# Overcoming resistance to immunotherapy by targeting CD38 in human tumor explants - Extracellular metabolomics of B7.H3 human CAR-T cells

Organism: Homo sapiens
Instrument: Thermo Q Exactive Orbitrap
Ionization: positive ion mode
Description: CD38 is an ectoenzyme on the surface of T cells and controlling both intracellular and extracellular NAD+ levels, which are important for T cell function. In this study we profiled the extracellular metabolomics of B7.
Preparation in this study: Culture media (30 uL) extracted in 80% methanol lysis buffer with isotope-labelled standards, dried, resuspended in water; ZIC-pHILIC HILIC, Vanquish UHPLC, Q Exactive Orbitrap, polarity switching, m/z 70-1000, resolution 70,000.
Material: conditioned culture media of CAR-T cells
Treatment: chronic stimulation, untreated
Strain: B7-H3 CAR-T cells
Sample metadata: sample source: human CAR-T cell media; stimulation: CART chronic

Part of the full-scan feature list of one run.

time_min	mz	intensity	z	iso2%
2.19	152.082	7.7e5	-	-
2.19	171.065	6.4e5	-	-
2.19	165.076	6.3e5	-	-
2.19	167.093	6.2e5	-	-
2.19	149.082	6.2e5	-	-
2.19	135.081	6.2e5	-	-
2.19	177.112	5.7e5	-	-
2.19	260.113	5.5e5	-	-
2.19	220.119	5.3e5	-	-
2.19	208.119	5.2e5	-	-
2.19	267.159	5.0e5	-	-
2.19	176.093	4.9e5	-	-
2.19	166.086	4.8e5	-	-
2.19	255.106	4.7e5	-	-
2.19	175.098	4.6e5	-	-
2.19	188.093	4.5e5	-	-
2.19	265.155	4.3e5	-	-
2.19	255.159	4.3e5	-	-
2.19	139.098	4.2e5	-	-
2.19	206.104	4.0e5	-	-
2.19	164.093	4.0e5	-	-
2.19	295.165	3.9e5	-	-
2.19	209.129	3.9e5	-	-
2.19	167.107	3.8e5	-	-
2.19	191.093	3.7e5	-	-
2.19	279.134	3.7e5	-	-
2.21	325.103	3.3e6	1	-
2.21	304.129	3.2e6	1	-
2.21	545.207	3.1e6	1	-
2.21	170.118	2.9e6	1	-
2.21	325.122	2.8e6	1	-
2.21	402.233	2.7e6	-	-
2.21	466.201	2.5e6	1	-
2.21	281.095	2.4e6	1	-
2.21	151.087	2.2e6	-	-
2.21	475.219	1.6e6	-	-
2.21	128.954	1.6e6	-	-
2.21	261.131	1.4e6	-	-
2.21	253.071	1.3e6	-	-
2.21	174.149	1.3e6	-	-
2.21	284.133	1.3e6	-	-
2.21	249.124	1.3e6	-	-
2.21	301.122	1.2e6	-	-
2.21	288.217	1.1e6	-	-
2.21	163.075	9.9e5	-	-
2.21	299.149	9.8e5	-	-
2.21	162.091	9.6e5	-	-
2.21	187.144	9.5e5	-	-
2.21	262.151	8.5e5	-	-
2.21	222.113	8.2e5	-	-
2.21	321.131	7.5e5	-	-
2.21	347.103	7.4e5	-	-
2.21	204.102	7.2e5	-	-
2.21	123.067	7.1e5	-	-
2.21	300.216	7.0e5	-	-
2.21	152.107	6.8e5	-	-
2.21	155.093	6.4e5	-	-
2.21	396.153	6.4e5	-	-
2.21	275.139	6.2e5	-	-
2.21	178.097	6.2e5	-	-
2.21	261.121	6.1e5	-	-
2.21	247.119	6.0e5	-	-
2.21	138.066	5.9e5	-	-
2.21	249.087	5.6e5	-	-
2.21	168.113	5.6e5	-	-
2.21	170.092	5.4e5	-	-
2.21	217.097	5.4e5	-	-
2.21	169.109	5.3e5	-	-
2.21	265.129	5.2e5	-	-
2.21	315.134	4.5e5	-	-
2.21	373.082	4.4e5	-	-
2.21	126.091	4.3e5	-	-
2.21	253.154	4.2e5	-	-
2.21	220.043	4.2e5	-	-
2.21	209.103	4.2e5	-	-
2.21	300.144	4.2e5	-	-
2.21	313.176	4.2e5	-	-
2.21	500.185	3.6e5	-	-
2.21	307.129	3.5e5	-	-
2.22	215.139	2.2e6	-	-
2.22	162.076	1.1e6	-	-
2.22	291.134	5.7e5	-	-
2.24	225.087	1.9e6	1	-
2.24	260.140	1.8e6	-	-
2.24	358.207	1.3e6	-	-
2.24	208.108	1.0e6	-	-
2.24	566.136	9.3e5	-	-
2.24	341.171	9.2e5	-	-
2.24	200.145	5.6e5	-	-
2.24	631.243	3.5e5	-	-
2.26	274.201	7.0e5	-	-
2.26	271.165	7.0e5	-	-
2.26	215.085	6.6e5	-	-
2.26	383.226	3.2e5	-	-
2.28	194.085	6.9e5	-	-
2.28	211.046	5.5e5	-	-
2.28	328.139	3.9e5	-	-
2.28	153.139	3.5e5	-	-
2.28	148.076	3.5e5	-	-
2.30	132.102	2.1e6	-	-
2.30	184.097	1.4e6	-	-
2.30	279.098	1.1e6	-	-
2.30	166.050	9.2e5	-	-
2.30	227.139	7.2e5	-	-
2.30	133.076	6.5e5	-	-
2.30	130.123	5.8e5	-	-
2.30	204.123	5.7e5	-	-
2.30	128.107	5.7e5	-	-
2.30	109.101	4.8e5	-	-
2.30	165.102	3.7e5	-	-
2.30	238.108	3.5e5	-	-
2.30	206.045	3.2e5	-	-
2.32	159.092	2.1e6	-	-
2.32	158.154	7.4e5	-	-
2.34	200.056	5.3e5	-	-
2.34	146.060	4.2e5	-	-
2.36	283.030	1.4e6	-	-
2.36	217.104	1.3e6	-	-
2.36	274.092	1.2e6	-	-
2.36	185.064	8.0e5	-	-
2.36	169.061	7.7e5	-	-
2.36	269.113	7.1e5	-	-
2.36	305.113	5.8e5	-	-
2.36	269.138	5.7e5	-	-
2.36	248.103	4.5e5	-	-
2.38	516.174	1.9e6	1	-
2.38	206.093	1.7e6	-	-
2.38	234.079	1.3e6	-	-
2.38	181.097	1.2e6	-	-
2.38	149.023	1.1e6	-	-
2.38	142.061	6.5e5	-	-
2.38	169.124	5.7e5	-	-
2.38	117.102	4.1e5	-	-
2.38	167.073	4.0e5	-	-
2.38	314.124	3.7e5	-	-
2.40	144.048	9.4e5	-	-
2.40	186.113	6.6e5	-	-
2.40	138.079	5.8e5	-	-
2.40	175.119	5.3e5	-	-
2.40	179.082	4.8e5	-	-
2.40	240.063	3.6e5	-	-
2.40	167.088	3.2e5	-	-
2.42	127.050	2.6e6	-	-
2.42	267.145	2.4e6	-	-
2.42	121.076	2.2e6	-	-
2.42	193.097	1.3e6	-	-
2.42	537.152	6.3e5	-	-
2.42	196.097	6.1e5	-	-
2.42	274.129	5.5e5	-	-
2.42	270.109	5.4e5	-	-
2.42	123.092	5.1e5	-	-
2.42	279.159	4.2e5	-	-
2.44	139.087	1.4e6	-	-
2.44	170.081	1.1e6	-	-
2.44	109.040	9.8e5	-	-
2.44	241.082	8.9e5	-	-
2.44	170.131	8.5e5	-	-
2.44	169.140	4.6e5	-	-
2.44	173.129	4.6e5	-	-
2.44	201.076	4.4e5	-	-
2.44	384.129	4.1e5	-	-
2.44	251.139	3.9e5	-	-
2.45	271.056	5.7e5	-	-
2.47	151.123	3.4e6	1	-
2.47	127.039	3.2e6	-	-
2.47	199.097	2.6e6	1	-
2.47	136.063	1.1e6	-	-
2.47	156.077	7.9e5	-	-
2.47	199.072	6.7e5	-	-
2.47	85.040	6.2e5	-	-
2.47	284.095	4.3e5	-	-
2.47	124.043	4.1e5	-	-
2.49	109.076	3.2e6	1	-
2.49	125.107	3.0e6	1	-
2.49	141.102	1.2e6	-	-
2.49	124.076	1.1e6	-	-
2.49	168.102	6.6e5	-	-
2.49	150.074	6.5e5	-	-
2.49	168.079	6.3e5	-	-
2.49	120.068	5.8e5	-	-
2.49	203.082	5.5e5	-	-
2.49	220.082	4.9e5	-	-
2.49	142.050	4.8e5	-	-
2.49	257.150	4.2e5	-	-
2.49	238.119	4.1e5	-	-
2.51	198.053	2.0e6	-	-
2.51	222.053	1.7e6	-	-
2.51	260.059	7.9e5	-	-
2.51	154.050	6.8e5	-	-
2.51	207.149	3.5e5	-	-
2.53	264.108	1.2e6	-	-
2.53	167.076	5.6e5	-	-
2.53	251.122	4.6e5	-	-
2.53	155.107	4.2e5	-	-
2.55	169.128	7.3e5	-	-
2.57	236.103	6.1e5	-	-
2.57	192.113	5.0e5	-	-
2.59	372.129	6.3e5	-	-
2.59	175.087	5.8e5	-	-
2.59	169.076	4.6e5	-	-
